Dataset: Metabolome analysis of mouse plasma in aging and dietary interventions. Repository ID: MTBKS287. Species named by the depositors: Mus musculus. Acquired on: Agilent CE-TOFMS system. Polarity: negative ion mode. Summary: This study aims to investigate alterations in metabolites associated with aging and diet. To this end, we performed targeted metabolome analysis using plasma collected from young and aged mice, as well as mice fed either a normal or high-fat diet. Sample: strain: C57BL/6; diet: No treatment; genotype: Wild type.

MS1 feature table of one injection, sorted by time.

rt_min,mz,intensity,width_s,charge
18.47,294.981,2.1e3,6,-
18.47,61.449,1.9e3,5,-
18.49,94.992,1.7e3,7,-
18.50,121.175,2.4e3,5,-
18.50,121.611,1.5e3,4,-
18.50,121.791,1.4e3,5,-
18.53,118.337,2.1e3,9,-
18.53,121.874,1.4e3,5,-
18.53,61.956,1.3e3,7,-
18.54,106.021,1.8e3,9,-
18.54,121.804,1.4e3,5,-
18.55,118.084,1.8e3,7,-
18.56,294.987,2.3e3,5,-
18.59,58.971,4.2e3,5,-
18.60,60.962,2.4e3,9,-
18.60,118.641,1.7e3,7,-
18.61,60.247,6.0e3,11,-
18.62,120.319,4.8e3,5,-
18.62,120.395,4.4e3,5,-
18.62,58.914,4.1e3,7,-
18.62,144.990,2.4e3,7,-
18.62,682.027,1.4e3,19,-
18.64,60.211,6.3e3,5,-
18.64,118.312,1.9e3,5,-
18.65,60.844,2.6e3,4,-
18.65,61.700,1.5e3,11,-
18.66,61.299,2.0e3,12,-
18.66,152.063,1.4e3,9,-
18.67,58.629,3.7e3,4,-
18.67,194.983,3.0e3,9,-
18.69,60.184,6.8e3,37,-
18.69,119.987,6.1e3,9,-
18.69,682.030,1.4e3,8,-
18.70,60.423,4.7e3,5,-
18.70,118.413,1.7e3,5,-
18.71,92.548,1.7e3,3,-
18.72,106.024,1.9e3,20,-
18.73,61.463,1.9e3,8,-
18.73,92.582,1.6e3,4,-
18.74,62.024,2.6e3,13,-
18.74,61.190,2.3e3,7,-
18.74,61.554,1.7e3,7,-
18.74,121.726,1.5e3,5,-
18.75,61.436,1.9e3,6,-
18.75,121.752,1.5e3,9,-
18.76,120.273,5.6e3,9,-
18.76,58.967,4.1e3,8,-
18.76,60.672,3.2e3,5,-
18.76,121.508,1.8e3,7,-
18.76,64.995,1.3e3,9,-
18.77,60.572,3.6e3,7,-
18.77,118.717,1.6e3,5,-
18.79,60.500,3.8e3,8,-
18.79,121.701,1.4e3,5,-
18.80,120.401,4.5e3,7,-
18.80,92.693,1.3e3,6,-
18.81,61.171,2.6e3,12,-
18.81,61.458,1.8e3,6,-
18.81,92.637,1.6e3,11,-
18.82,60.477,4.1e3,7,-
18.82,92.313,3.3e3,7,-
18.82,144.990,2.5e3,8,-
18.82,92.727,1.3e3,6,-
18.83,121.624,1.5e3,7,-
18.88,60.310,5.2e3,8,-
18.89,60.853,2.7e3,9,-
18.89,121.380,2.0e3,5,-
18.89,118.590,1.8e3,6,-
18.89,124.035,1.7e3,3,-
18.89,121.598,1.5e3,9,-
18.89,91.036,1.4e3,8,-
18.90,58.815,4.0e3,5,-
18.90,294.988,2.2e3,5,-
18.90,61.673,1.5e3,4,-
18.90,89.027,1.3e3,26,-
18.91,144.995,2.3e3,11,-
18.91,118.033,1.8e3,5,-
18.91,121.765,1.4e3,3,-
18.92,120.242,6.9e3,7,-
18.92,58.891,4.2e3,11,-
18.92,92.509,1.9e3,7,-
18.93,58.971,4.1e3,4,-
18.93,61.089,3.0e3,5,-
18.93,122.046,2.5e3,5,-
18.94,106.021,1.6e3,4,-
18.94,77.022,1.5e3,9,-
18.94,344.982,1.3e3,7,-
18.94,64.991,1.3e3,5,-
18.96,58.758,4.2e3,7,-
18.96,94.991,1.9e3,30,-
18.98,144.990,2.6e3,5,-
18.98,61.167,2.3e3,5,-
18.98,118.286,1.9e3,3,-
18.98,61.691,1.6e3,10,-
18.99,120.874,2.6e3,9,-
18.99,118.128,2.0e3,5,-
19.00,120.472,4.0e3,11,-
19.02,118.331,2.0e3,7,-
19.02,106.025,1.8e3,11,-
19.02,121.579,1.6e3,5,-
19.03,118.539,2.0e3,7,-
19.04,61.381,1.8e3,6,-
19.04,72.995,1.3e3,43,-
19.05,60.292,5.5e3,4,-
19.05,194.988,3.0e3,10,-
19.05,124.039,1.6e3,13,-
19.05,62.085,1.3e3,5,-
19.06,120.971,2.3e3,9,-
19.08,58.713,4.1e3,9,-
19.08,60.944,2.6e3,11,-
19.08,144.995,2.4e3,12,-
19.08,118.894,1.6e3,9,-
19.08,121.681,1.5e3,5,-
19.08,61.943,1.3e3,7,-
19.09,294.981,2.3e3,13,-
19.09,123.990,1.6e3,12,-
19.10,120.242,5.7e3,6,-
19.10,58.941,4.6e3,7,-
19.10,58.856,4.3e3,8,-
19.10,194.983,3.1e3,5,-
19.10,120.727,3.0e3,4,-
19.10,58.509,2.3e3,6,-
19.10,61.595,1.7e3,11,-
19.10,121.714,1.6e3,4,-
19.11,60.166,6.8e3,8,-
19.11,344.976,1.7e3,79,-
19.11,121.509,1.7e3,17,-
19.11,92.615,1.7e3,7,-
19.11,121.752,1.4e3,5,-
19.11,61.851,1.4e3,5,-
19.12,61.436,1.9e3,9,-
19.13,92.341,3.0e3,7,-
19.13,94.991,1.8e3,11,-
19.14,60.518,3.8e3,9,-
19.14,61.094,3.0e3,4,-
19.14,60.853,2.6e3,9,-
19.14,118.274,1.9e3,6,-
19.14,61.828,1.5e3,11,-
19.14,61.805,1.4e3,6,-
19.15,118.514,1.8e3,10,-
19.16,58.753,4.2e3,6,-
19.16,58.918,4.0e3,6,-
19.18,77.997,4.6e3,307,-
19.18,61.906,1.3e3,5,-
19.19,61.190,2.3e3,7,-
19.19,117.940,1.3e3,9,-
19.20,58.900,4.0e3,5,-
19.21,60.599,3.6e3,4,-
19.21,120.734,3.2e3,5,-
19.21,61.618,1.6e3,7,-
19.21,61.874,1.4e3,5,-
19.22,92.313,3.3e3,10,-
19.22,106.025,1.9e3,11,-
19.22,121.579,1.6e3,8,-
19.23,120.696,3.0e3,5,-
19.25,120.172,7.1e3,4,-
19.25,60.373,4.8e3,15,-
19.25,118.926,1.8e3,9,-
19.25,150.043,1.4e3,9,-
19.26,194.988,3.1e3,7,-
19.26,106.021,1.9e3,9,-
19.28,60.663,3.2e3,5,-
19.28,61.774,1.5e3,5,-
19.29,60.166,7.0e3,29,-
19.29,60.727,3.2e3,9,-
19.29,92.335,3.1e3,5,-
19.29,118.412,1.9e3,3,-
19.30,124.035,1.7e3,13,-
19.31,121.142,2.6e3,6,-
19.31,118.185,1.9e3,12,-
19.31,118.932,1.8e3,7,-
19.31,121.611,1.6e3,16,-
19.31,66.001,1.4e3,9,-
19.33,91.035,1.3e3,13,-
19.35,92.313,3.4e3,6,-
19.35,118.134,2.0e3,7,-
19.38,58.677,3.9e3,5,-
19.38,61.367,2.0e3,5,-
19.38,123.989,1.6e3,10,-
19.39,120.938,2.5e3,6,-
19.39,118.552,1.8e3,9,-
19.39,121.714,1.5e3,9,-
19.40,120.306,5.2e3,7,-
19.40,121.496,1.8e3,7,-
19.40,77.022,1.4e3,15,-
19.41,62.028,2.3e3,4,-
19.42,120.382,4.4e3,8,-
19.42,60.645,3.4e3,9,-
19.42,286.059,2.4e3,19,-
19.43,92.190,5.6e3,11,-
19.43,60.672,3.4e3,8,-
19.43,89.027,1.3e3,13,-
19.44,60.708,3.2e3,5,-
19.44,92.336,3.1e3,5,-
19.44,60.794,2.8e3,7,-
19.44,120.893,2.5e3,4,-
19.44,121.900,1.3e3,7,-
19.45,118.958,1.7e3,5,-
19.45,61.801,1.5e3,8,-
19.47,60.745,2.9e3,4,-
19.48,92.537,1.9e3,4,-
19.48,106.021,1.6e3,8,-
19.49,120.484,4.2e3,5,-
19.50,58.815,4.1e3,3,-
19.50,121.547,1.8e3,9,-
19.51,682.029,1.4e3,9,-
19.52,106.025,1.9e3,4,-
19.52,94.995,1.4e3,3,-
19.53,118.501,1.9e3,8,-
19.54,144.990,2.4e3,5,-
19.54,118.109,2.0e3,4,-
19.54,61.614,1.6e3,6,-
19.57,121.329,2.1e3,7,-
19.57,61.719,1.5e3,6,-
19.58,120.682,3.3e3,5,-
19.58,60.808,2.9e3,7,-
19.58,94.992,1.8e3,15,-
19.58,72.995,1.4e3,79,-
19.59,119.987,6.2e3,9,-
19.59,61.751,1.4e3,3,-
19.60,60.373,5.1e3,7,-
19.60,144.995,2.3e3,12,-
19.60,61.641,1.6e3,7,-
19.60,150.048,1.5e3,23,-
19.60,66.000,1.4e3,20,-
19.60,121.861,1.3e3,7,-
19.61,60.582,3.6e3,7,-
19.62,120.727,2.9e3,7,-
19.63,194.983,3.1e3,15,-
19.63,121.752,1.5e3,9,-
19.64,60.486,4.0e3,4,-
19.64,123.991,1.8e3,26,-
19.64,61.773,1.6e3,8,-
19.65,118.135,2.1e3,10,-
19.65,118.324,1.9e3,5,-
19.67,58.775,4.2e3,6,-
19.67,61.609,1.5e3,10,-
19.67,150.042,1.3e3,3,-
19.68,124.034,1.6e3,7,-
19.68,344.983,1.4e3,6,-
19.68,89.027,1.3e3,14,-
19.69,60.184,6.7e3,18,-
19.71,60.627,3.3e3,6,-
19.71,60.898,2.8e3,6,-
19.71,118.141,2.0e3,5,-
19.71,106.025,1.8e3,7,-
19.72,92.335,3.5e3,6,-
19.72,294.981,2.1e3,22,-
19.72,92.704,1.4e3,7,-
19.73,118.558,1.9e3,5,-
19.74,58.941,4.8e3,21,-
19.75,118.254,2.0e3,8,-
19.75,106.021,1.8e3,13,-
19.75,121.868,1.5e3,8,-
19.77,118.451,2.0e3,7,-
19.78,60.409,4.5e3,8,-
19.78,58.731,4.1e3,6,-
19.78,344.976,1.6e3,45,-
19.78,61.646,1.6e3,5,-
19.79,61.167,2.4e3,6,-
19.80,60.292,5.4e3,6,-
19.80,120.369,4.6e3,6,-
19.80,61.586,1.6e3,5,-
19.81,58.771,4.3e3,7,-
19.81,79.010,1.3e3,6,-
19.82,58.802,4.3e3,6,-
19.82,58.530,3.0e3,6,-
19.83,61.673,1.6e3,5,-
19.84,121.252,2.1e3,6,-
19.84,121.406,1.9e3,7,-
19.84,61.805,1.5e3,7,-
19.86,60.763,2.9e3,3,-
19.86,124.030,1.8e3,6,-
19.87,194.988,3.0e3,25,-
19.87,124.035,1.9e3,5,-
19.87,118.622,1.7e3,5,-
19.88,60.202,6.6e3,8,-
19.88,60.495,4.0e3,4,-
19.88,120.715,3.0e3,5,-
19.88,60.744,2.9e3,5,-
19.88,61.363,2.0e3,5,-
19.88,118.488,1.9e3,5,-
19.88,118.850,1.6e3,7,-
19.89,92.291,3.6e3,3,-
19.89,121.380,1.9e3,3,-
19.90,94.992,1.9e3,6,-
19.92,150.043,1.4e3,7,-
19.93,61.226,2.3e3,5,-
19.93,92.514,2.0e3,7,-
19.94,118.609,1.7e3,7,-
19.94,106.021,1.6e3,8,-
19.96,61.554,1.7e3,5,-
19.96,121.534,1.7e3,7,-
19.98,60.962,2.4e3,4,-
19.98,94.988,1.7e3,5,-
19.98,344.983,1.4e3,13,-
19.99,144.995,2.4e3,11,-
19.99,121.367,2.0e3,5,-
19.99,118.856,1.6e3,9,-
19.99,89.025,1.3e3,38,-
20.00,118.166,2.1e3,4,-
20.01,61.162,2.5e3,18,-
20.03,60.681,3.2e3,6,-
20.03,60.921,2.5e3,5,-
20.04,60.184,7.0e3,7,-
20.04,119.974,6.4e3,6,-
20.04,122.041,2.9e3,7,-
20.04,61.190,2.3e3,3,-
20.04,61.226,2.3e3,9,-
20.06,150.047,1.6e3,38,-
20.06,124.038,1.6e3,7,-
20.07,58.677,4.0e3,5,-
20.08,60.495,4.0e3,4,-
20.08,144.995,2.3e3,3,-
20.08,121.354,2.0e3,9,-
20.08,123.993,1.9e3,10,-
20.09,60.790,2.9e3,7,-
20.12,120.587,3.3e3,5,-
20.12,92.403,2.4e3,5,-
20.13,58.633,3.6e3,5,-
20.13,77.023,2.2e3,17,-
20.13,118.412,2.1e3,6,-
20.13,118.926,1.8e3,5,-
20.13,61.627,1.6e3,9,-
20.14,120.958,2.5e3,5,-
20.16,120.274,5.1e3,7,-
20.16,58.900,3.8e3,6,-
20.16,94.992,1.7e3,7,-
20.18,194.983,3.2e3,14,-
20.18,106.024,1.9e3,31,-
20.18,682.025,1.5e3,41,-
20.19,60.184,6.8e3,25,-
20.19,66.000,1.3e3,21,-
20.20,58.967,4.3e3,5,-
20.21,92.224,4.2e3,5,-
20.21,118.444,1.9e3,9,-
20.21,61.828,1.5e3,5,-
20.22,58.678,4.0e3,4,-
20.22,58.516,2.6e3,5,-
20.22,61.390,1.9e3,5,-
20.22,61.783,1.4e3,6,-
20.23,123.993,1.8e3,10,-
20.24,92.291,3.7e3,8,-
20.24,121.188,2.3e3,3,-
20.26,121.540,1.8e3,5,-
20.27,118.622,1.7e3,5,-
20.29,60.206,6.5e3,5,-
20.29,60.432,4.4e3,3,-
20.29,199.174,3.3e3,6,-
20.29,60.767,3.0e3,7,-
20.31,120.676,3.0e3,8,-
20.31,121.457,1.8e3,7,-
20.32,120.894,2.5e3,5,-
20.33,92.223,4.4e3,4,-
20.33,144.990,2.6e3,8,-
20.33,61.362,1.9e3,3,-
20.33,106.025,1.6e3,4,-
20.34,60.799,2.9e3,8,-
20.34,118.539,1.7e3,6,-
20.36,120.971,2.4e3,6,-
20.36,61.581,1.7e3,6,-
20.37,121.412,1.9e3,6,-
20.37,62.066,1.4e3,10,-
20.38,61.112,2.7e3,5,-
20.40,92.291,3.5e3,7,-
20.40,60.826,3.0e3,6,-
20.40,61.636,1.6e3,4,-
20.41,119.981,6.3e3,6,-
20.41,123.991,1.5e3,7,-
20.41,77.022,1.5e3,9,-
20.43,61.655,1.6e3,5,-
20.45,60.944,2.4e3,8,-
20.46,60.283,5.5e3,5,-
20.46,58.740,4.3e3,7,-
20.46,199.174,2.7e3,11,-
20.47,58.704,4.1e3,7,-
20.47,58.494,2.1e3,5,-
20.47,342.086,1.8e3,19,-
20.48,58.682,4.1e3,5,-
20.48,60.726,3.0e3,5,-
20.48,61.545,1.6e3,4,-
20.49,121.342,1.9e3,4,-
20.50,92.302,3.6e3,5,-
20.50,120.907,2.5e3,4,-
20.51,118.324,1.9e3,6,-
20.51,124.039,1.7e3,10,-
20.52,194.988,3.1e3,21,-
20.52,89.027,1.3e3,8,-
20.53,152.063,1.3e3,5,-
20.55,123.989,1.7e3,16,-
20.56,61.290,2.0e3,6,-
20.56,118.856,1.6e3,8,-
20.56,121.746,1.4e3,7,-
20.57,150.048,1.4e3,10,-
20.58,77.023,1.5e3,19,-
20.59,121.252,2.2e3,7,-
20.60,61.504,1.7e3,5,-
20.60,89.023,1.3e3,8,-
20.61,120.229,7.0e3,12,-
20.61,60.315,5.2e3,3,-
